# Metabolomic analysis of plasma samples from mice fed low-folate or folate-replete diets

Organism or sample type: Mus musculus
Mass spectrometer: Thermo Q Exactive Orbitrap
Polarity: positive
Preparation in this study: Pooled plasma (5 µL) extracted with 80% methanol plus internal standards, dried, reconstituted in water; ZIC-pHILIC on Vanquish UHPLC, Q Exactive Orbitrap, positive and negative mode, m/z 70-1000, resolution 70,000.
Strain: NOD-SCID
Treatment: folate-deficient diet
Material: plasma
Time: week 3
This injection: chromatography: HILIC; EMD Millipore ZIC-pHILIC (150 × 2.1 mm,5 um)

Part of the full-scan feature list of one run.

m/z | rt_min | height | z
204.088 | 6.00 | 1.2e5 | -
132.083 | 6.00 | 1.1e5 | -
243.097 | 6.00 | 1.0e5 | -
204.094 | 6.00 | 9.8e4 | -
250.667 | 6.00 | 9.8e4 | -
230.150 | 6.00 | 8.9e4 | -
195.123 | 6.00 | 8.0e4 | -
204.069 | 6.00 | 7.7e4 | -
87.063 | 6.00 | 7.3e4 | -
168.090 | 6.02 | 6.5e5 | -
205.121 | 6.02 | 5.2e5 | -
116.071 | 6.02 | 4.8e5 | -
229.118 | 6.02 | 3.7e5 | -
155.107 | 6.02 | 3.6e5 | -
282.061 | 6.02 | 2.4e5 | -
204.141 | 6.02 | 1.9e5 | -
380.173 | 6.02 | 1.2e5 | -
92.026 | 6.02 | 1.1e5 | -
173.092 | 6.02 | 8.7e4 | -
127.075 | 6.02 | 8.1e4 | -
125.082 | 6.02 | 7.9e4 | -
224.128 | 6.02 | 7.7e4 | -
383.217 | 6.04 | 6.9e5 | -
132.095 | 6.04 | 3.8e5 | -
118.079 | 6.04 | 3.1e5 | -
171.076 | 6.04 | 1.5e5 | -
210.079 | 6.04 | 1.2e5 | -
212.011 | 6.04 | 9.5e4 | -
157.097 | 6.04 | 8.4e4 | -
202.180 | 6.06 | 6.6e5 | -
127.073 | 6.06 | 5.0e5 | -
212.104 | 6.06 | 4.1e5 | -
109.101 | 6.06 | 2.3e5 | -
219.195 | 6.06 | 1.8e5 | -
92.008 | 6.06 | 1.7e5 | -
621.313 | 6.06 | 1.6e5 | -
160.097 | 6.06 | 1.6e5 | -
621.564 | 6.06 | 1.5e5 | -
86.951 | 6.06 | 1.4e5 | -
240.142 | 6.06 | 1.4e5 | -
249.185 | 6.06 | 1.1e5 | -
180.102 | 6.06 | 8.9e4 | -
271.166 | 6.06 | 8.6e4 | -
239.149 | 6.06 | 7.9e4 | -
213.160 | 6.06 | 7.3e4 | -
110.037 | 6.07 | 5.2e5 | -
186.124 | 6.07 | 3.8e5 | -
125.090 | 6.07 | 3.0e5 | -
132.107 | 6.07 | 2.6e5 | -
177.088 | 6.07 | 2.0e5 | -
112.034 | 6.07 | 1.5e5 | -
584.282 | 6.07 | 1.3e5 | -
138.122 | 6.07 | 9.6e4 | -
87.062 | 6.07 | 8.6e4 | -
168.077 | 6.09 | 4.4e5 | -
184.064 | 6.09 | 2.4e5 | -
91.107 | 6.09 | 2.1e5 | -
270.145 | 6.09 | 1.4e5 | -
525.375 | 6.09 | 1.3e5 | -
828.549 | 6.09 | 1.2e5 | -
284.124 | 6.09 | 1.2e5 | -
87.175 | 6.09 | 1.1e5 | -
773.586 | 6.09 | 1.0e5 | -
840.732 | 6.09 | 9.7e4 | -
836.745 | 6.09 | 9.4e4 | -
420.331 | 6.09 | 8.8e4 | -
118.051 | 6.11 | 7.5e5 | -
138.116 | 6.11 | 5.8e5 | -
829.753 | 6.11 | 1.7e5 | -
84.508 | 6.11 | 1.7e5 | -
90.066 | 6.11 | 1.6e5 | -
132.062 | 6.11 | 1.5e5 | -
284.112 | 6.11 | 1.2e5 | -
87.510 | 6.11 | 1.2e5 | -
175.108 | 6.11 | 1.2e5 | -
89.618 | 6.11 | 1.1e5 | -
180.146 | 6.11 | 9.3e4 | -
84.620 | 6.11 | 8.9e4 | -
194.048 | 6.11 | 7.6e4 | -
132.095 | 6.13 | 3.8e5 | -
872.448 | 6.13 | 3.3e5 | -
208.191 | 6.13 | 1.4e5 | -
287.208 | 6.13 | 1.3e5 | -
133.108 | 6.13 | 1.1e5 | -
231.097 | 6.13 | 9.9e4 | -
871.446 | 6.15 | 5.7e5 | 3
118.093 | 6.15 | 4.6e5 | -
836.076 | 6.15 | 3.8e5 | -
223.165 | 6.15 | 3.8e5 | -
734.568 | 6.15 | 2.9e5 | -
208.100 | 6.15 | 2.4e5 | -
331.222 | 6.15 | 2.0e5 | -
176.066 | 6.15 | 1.9e5 | -
306.181 | 6.15 | 1.9e5 | -
288.191 | 6.15 | 1.6e5 | -
132.142 | 6.15 | 1.4e5 | -
132.063 | 6.15 | 1.3e5 | -
705.580 | 6.15 | 1.1e5 | -
212.112 | 6.15 | 1.1e5 | -
148.097 | 6.15 | 1.0e5 | -
258.108 | 6.15 | 9.5e4 | -
97.040 | 6.15 | 8.4e4 | -
90.177 | 6.15 | 8.1e4 | -
103.955 | 6.17 | 5.1e5 | -
333.213 | 6.17 | 3.2e5 | -
159.028 | 6.17 | 2.4e5 | -
874.453 | 6.17 | 1.8e5 | -
815.631 | 6.17 | 1.7e5 | -
192.888 | 6.17 | 1.5e5 | -
522.356 | 6.17 | 1.5e5 | -
134.118 | 6.17 | 1.4e5 | -
208.108 | 6.17 | 1.3e5 | -
396.168 | 6.17 | 1.3e5 | -
165.088 | 6.17 | 1.2e5 | -
115.076 | 6.17 | 1.2e5 | -
223.033 | 6.17 | 1.2e5 | -
127.050 | 6.17 | 1.1e5 | -
87.063 | 6.17 | 9.5e4 | -
167.034 | 6.17 | 8.1e4 | -
123.964 | 6.19 | 2.6e5 | -
785.649 | 6.19 | 1.8e5 | -
218.139 | 6.19 | 1.7e5 | -
872.782 | 6.19 | 1.2e5 | -
87.398 | 6.19 | 1.2e5 | -
447.347 | 6.19 | 9.2e4 | -
86.118 | 6.19 | 9.0e4 | -
559.150 | 6.21 | 7.8e5 | 1
138.043 | 6.21 | 6.7e5 | -
433.331 | 6.21 | 3.3e5 | -
156.077 | 6.21 | 2.1e5 | -
110.037 | 6.21 | 2.0e5 | -
136.022 | 6.21 | 2.0e5 | -
747.270 | 6.21 | 1.7e5 | -
353.207 | 6.21 | 1.6e5 | -
82.065 | 6.21 | 1.5e5 | -
184.108 | 6.21 | 1.3e5 | -
313.052 | 6.21 | 1.2e5 | -
233.113 | 6.21 | 1.1e5 | -
74.087 | 6.21 | 1.1e5 | -
450.185 | 6.21 | 8.5e4 | -
246.145 | 6.21 | 8.4e4 | -
332.096 | 6.23 | 3.8e5 | -
308.047 | 6.23 | 3.5e5 | -
134.081 | 6.23 | 2.6e5 | -
126.074 | 6.23 | 2.4e5 | -
309.042 | 6.23 | 2.2e5 | -
499.324 | 6.23 | 1.8e5 | -
221.035 | 6.23 | 1.8e5 | -
168.065 | 6.23 | 1.7e5 | -
175.090 | 6.23 | 1.6e5 | -
137.004 | 6.23 | 1.5e5 | -
422.184 | 6.23 | 1.5e5 | -
497.343 | 6.23 | 1.3e5 | -
140.069 | 6.23 | 1.3e5 | -
80.049 | 6.23 | 1.2e5 | -
89.618 | 6.23 | 1.2e5 | -
521.329 | 6.23 | 1.2e5 | -
346.197 | 6.23 | 1.1e5 | -
228.232 | 6.23 | 9.6e4 | -
165.102 | 6.23 | 8.3e4 | -
118.092 | 6.25 | 7.6e5 | -
250.165 | 6.25 | 4.5e5 | -
502.158 | 6.25 | 3.7e5 | -
249.153 | 6.25 | 3.2e5 | -
118.100 | 6.25 | 3.2e5 | -
105.954 | 6.25 | 3.1e5 | -
400.244 | 6.25 | 3.0e5 | -
140.071 | 6.25 | 1.7e5 | -
212.128 | 6.25 | 1.6e5 | -
119.035 | 6.25 | 1.3e5 | -
336.192 | 6.25 | 1.2e5 | -
226.107 | 6.25 | 1.1e5 | -
311.965 | 6.25 | 9.5e4 | -
228.123 | 6.25 | 7.7e4 | -
832.583 | 6.27 | 6.2e5 | -
185.165 | 6.27 | 3.1e5 | -
118.096 | 6.27 | 2.6e5 | -
212.015 | 6.27 | 2.6e5 | -
110.071 | 6.27 | 2.2e5 | -
814.686 | 6.27 | 1.5e5 | -
100.076 | 6.29 | 7.2e5 | -
111.044 | 6.29 | 7.0e5 | -
146.081 | 6.29 | 6.1e5 | -
199.181 | 6.29 | 3.0e5 | -
403.255 | 6.29 | 2.2e5 | -
171.076 | 6.29 | 1.8e5 | -
828.550 | 6.29 | 1.6e5 | -
219.098 | 6.29 | 1.3e5 | -
154.044 | 6.29 | 1.1e5 | -
305.170 | 6.29 | 1.1e5 | -
161.096 | 6.29 | 1.1e5 | -
249.185 | 6.29 | 1.1e5 | -
193.098 | 6.31 | 3.8e5 | -
430.266 | 6.31 | 2.8e5 | -
732.552 | 6.31 | 1.9e5 | -
237.170 | 6.31 | 9.3e4 | -
400.255 | 6.31 | 9.2e4 | -
186.076 | 6.33 | 6.8e5 | -
245.149 | 6.33 | 3.2e5 | -
772.583 | 6.33 | 2.6e5 | 1
150.064 | 6.33 | 2.0e5 | -
156.078 | 6.33 | 1.5e5 | -
838.627 | 6.33 | 1.4e5 | -
87.175 | 6.33 | 1.3e5 | -
108.060 | 6.33 | 1.2e5 | -
210.124 | 6.35 | 3.5e5 | -
158.081 | 6.35 | 2.9e5 | -
151.058 | 6.35 | 2.8e5 | -
157.072 | 6.35 | 2.1e5 | -
155.075 | 6.35 | 1.9e5 | -
896.445 | 6.35 | 1.4e5 | -
163.075 | 6.35 | 1.3e5 | -
133.072 | 6.35 | 1.3e5 | -
204.106 | 6.35 | 1.1e5 | -
255.005 | 6.35 | 9.8e4 | -
182.190 | 6.35 | 7.7e4 | -
205.106 | 6.37 | 3.2e5 | -
111.059 | 6.37 | 1.7e5 | -
757.555 | 6.37 | 1.7e5 | -
195.122 | 6.37 | 1.4e5 | -
815.632 | 6.37 | 1.3e5 | -
158.076 | 6.37 | 1.3e5 | -
81.045 | 6.37 | 1.3e5 | -
705.580 | 6.37 | 1.1e5 | -
91.040 | 6.37 | 1.1e5 | -
239.106 | 6.37 | 1.0e5 | -
166.053 | 6.37 | 8.8e4 | -
140.044 | 6.39 | 4.9e5 | -
496.340 | 6.39 | 4.3e5 | -
84.044 | 6.39 | 3.9e5 | -
107.065 | 6.39 | 3.3e5 | -
215.103 | 6.39 | 2.2e5 | -
87.026 | 6.39 | 1.9e5 | -
520.340 | 6.39 | 1.6e5 | -
735.572 | 6.39 | 1.5e5 | -
134.031 | 6.39 | 1.4e5 | -
211.980 | 6.39 | 1.4e5 | -
904.589 | 6.39 | 1.3e5 | -
87.511 | 6.39 | 1.3e5 | -
223.129 | 6.39 | 1.1e5 | -
268.139 | 6.39 | 1.1e5 | -
702.562 | 6.39 | 1.1e5 | -
151.087 | 6.39 | 9.8e4 | -
126.091 | 6.39 | 8.4e4 | -
142.065 | 6.41 | 4.4e5 | -
189.068 | 6.41 | 3.5e5 | -
260.160 | 6.41 | 2.7e5 | -
86.951 | 6.41 | 2.2e5 | -
811.666 | 6.41 | 1.9e5 | -
896.112 | 6.41 | 1.9e5 | -
84.508 | 6.41 | 1.9e5 | -
194.022 | 6.41 | 1.7e5 | -
181.133 | 6.41 | 1.4e5 | -
234.918 | 6.41 | 1.4e5 | -
448.276 | 6.41 | 1.4e5 | -
250.667 | 6.41 | 1.3e5 | -
394.189 | 6.41 | 1.2e5 | -
214.086 | 6.41 | 1.2e5 | -
84.620 | 6.41 | 1.1e5 | -
830.567 | 6.41 | 1.1e5 | -
765.225 | 6.41 | 8.6e4 | -
91.054 | 6.41 | 8.1e4 | -
206.095 | 6.43 | 3.8e5 | -
117.057 | 6.43 | 3.7e5 | -
160.076 | 6.43 | 3.5e5 | -
253.007 | 6.43 | 2.7e5 | -
84.396 | 6.43 | 2.1e5 | -
212.077 | 6.43 | 1.6e5 | -
328.160 | 6.43 | 1.6e5 | -
74.023 | 6.43 | 1.4e5 | -
84.081 | 6.43 | 1.2e5 | -
438.179 | 6.43 | 1.2e5 | -
137.096 | 6.43 | 8.8e4 | -
434.038 | 6.43 | 8.4e4 | -
130.065 | 6.45 | 5.3e5 | -
188.001 | 6.45 | 3.4e5 | -
205.089 | 6.45 | 3.1e5 | -
163.108 | 6.45 | 2.9e5 | -
188.082 | 6.45 | 2.7e5 | -
147.984 | 6.45 | 1.9e5 | -
144.044 | 6.45 | 1.2e5 | -
421.200 | 6.45 | 1.0e5 | -
115.054 | 6.47 | 3.6e5 | -
87.399 | 6.47 | 2.6e5 | -
895.777 | 6.47 | 2.5e5 | -
289.199 | 6.47 | 1.9e5 | -
125.000 | 6.47 | 1.7e5 | -
205.021 | 6.47 | 1.7e5 | -
416.028 | 6.47 | 1.5e5 | -
176.128 | 6.47 | 1.3e5 | -
259.020 | 6.47 | 1.3e5 | -
300.689 | 6.47 | 1.3e5 | -
745.218 | 6.47 | 1.2e5 | -
532.270 | 6.47 | 1.1e5 | -
99.055 | 6.47 | 1.1e5 | -
226.180 | 6.47 | 1.1e5 | -
146.063 | 6.47 | 9.9e4 | -
92.045 | 6.47 | 9.4e4 | -
127.050 | 6.47 | 9.2e4 | -
621.063 | 6.47 | 9.1e4 | -
87.287 | 6.47 | 7.6e4 | -
212.106 | 6.49 | 7.5e5 | -
188.078 | 6.49 | 6.5e5 | -
143.073 | 6.49 | 5.2e5 | -
267.109 | 6.49 | 3.6e5 | -
781.553 | 6.49 | 3.3e5 | -
212.081 | 6.49 | 3.0e5 | -
318.125 | 6.49 | 1.6e5 | -
205.175 | 6.49 | 1.5e5 | -
834.718 | 6.49 | 1.5e5 | -
460.149 | 6.49 | 1.2e5 | -
157.097 | 6.49 | 1.1e5 | -
190.097 | 6.49 | 1.1e5 | -
805.553 | 6.49 | 1.1e5 | -
416.184 | 6.51 | 3.5e5 | -
188.004 | 6.51 | 2.5e5 | -
384.221 | 6.51 | 1.7e5 | -
283.074 | 6.51 | 1.3e5 | -
156.138 | 6.51 | 1.3e5 | -
265.035 | 6.51 | 1.1e5 | -
154.050 | 6.51 | 1.0e5 | -
263.160 | 6.51 | 8.5e4 | -
570.267 | 6.51 | 8.3e4 | -
162.113 | 6.53 | 1.7e5 | -
447.347 | 6.53 | 1.1e5 | -
203.139 | 6.53 | 1.1e5 | -
173.137 | 6.53 | 1.0e5 | -
80.049 | 6.53 | 1.0e5 | -
587.306 | 6.53 | 8.0e4 | -
212.085 | 6.55 | 6.9e5 | -
282.119 | 6.55 | 6.6e5 | -
820.265 | 6.55 | 2.1e5 | 1
274.176 | 6.55 | 1.1e5 | -
212.175 | 6.57 | 2.9e5 | -
497.134 | 6.57 | 2.9e5 | -
218.175 | 6.57 | 2.0e5 | -
486.311 | 6.57 | 1.7e5 | -
84.508 | 6.57 | 1.6e5 | -
212.897 | 6.57 | 1.5e5 | -
120.066 | 6.57 | 1.2e5 | -
87.175 | 6.57 | 1.0e5 | -
96.064 | 6.57 | 9.6e4 | -
159.113 | 6.57 | 9.2e4 | -
174.113 | 6.57 | 8.9e4 | -
366.210 | 6.57 | 8.5e4 | -
292.186 | 6.59 | 4.4e5 | -
155.045 | 6.59 | 3.3e5 | -
389.239 | 6.59 | 3.2e5 | -
312.111 | 6.59 | 3.0e5 | -
150.077 | 6.59 | 1.2e5 | -
214.144 | 6.59 | 1.1e5 | -
198.076 | 6.59 | 1.0e5 | -
212.087 | 6.61 | 7.1e5 | -
416.250 | 6.61 | 3.2e5 | -
285.119 | 6.61 | 9.5e4 | -
276.196 | 6.63 | 4.4e5 | 1
334.093 | 6.63 | 1.4e5 | -
273.144 | 6.63 | 1.1e5 | -
190.098 | 6.63 | 1.0e5 | -
283.123 | 6.63 | 8.5e4 | -
905.593 | 6.63 | 8.4e4 | -
195.132 | 6.65 | 7.8e5 | -
231.170 | 6.65 | 6.6e5 | 1
237.911 | 6.65 | 3.7e5 | -
199.064 | 6.65 | 3.2e5 | -
172.061 | 6.65 | 3.1e5 | -
243.158 | 6.65 | 2.5e5 | -
126.055 | 6.65 | 2.4e5 | -
877.936 | 6.65 | 1.9e5 | 3
345.213 | 6.65 | 1.2e5 | -
226.107 | 6.65 | 1.2e5 | -
312.120 | 6.65 | 1.2e5 | -
183.102 | 6.65 | 1.1e5 | -
98.071 | 6.65 | 1.0e5 | -
332.218 | 6.65 | 9.8e4 | -
102.091 | 6.65 | 9.1e4 | -
87.175 | 6.65 | 9.1e4 | -
462.146 | 6.65 | 7.9e4 | -
119.016 | 6.67 | 6.8e5 | -
485.308 | 6.67 | 5.3e5 | -
291.155 | 6.67 | 3.8e5 | -
423.183 | 6.67 | 3.1e5 | -
140.118 | 6.67 | 2.1e5 | -
202.155 | 6.69 | 3.9e5 | -
144.066 | 6.69 | 3.2e5 | -
312.871 | 6.69 | 2.0e5 | -
287.208 | 6.69 | 1.8e5 | -
842.402 | 6.69 | 1.5e5 | -
212.073 | 6.69 | 1.4e5 | -
237.196 | 6.69 | 1.4e5 | -
236.916 | 6.69 | 1.4e5 | -
170.118 | 6.69 | 8.7e4 | -
487.178 | 6.71 | 7.8e5 | 1
455.180 | 6.71 | 5.9e5 | 1
266.075 | 6.71 | 5.9e5 | -
204.087 | 6.71 | 3.9e5 | -
196.072 | 6.71 | 3.3e5 | -
129.066 | 6.71 | 2.0e5 | -
130.061 | 6.71 | 2.0e5 | -
519.116 | 6.71 | 1.9e5 | -
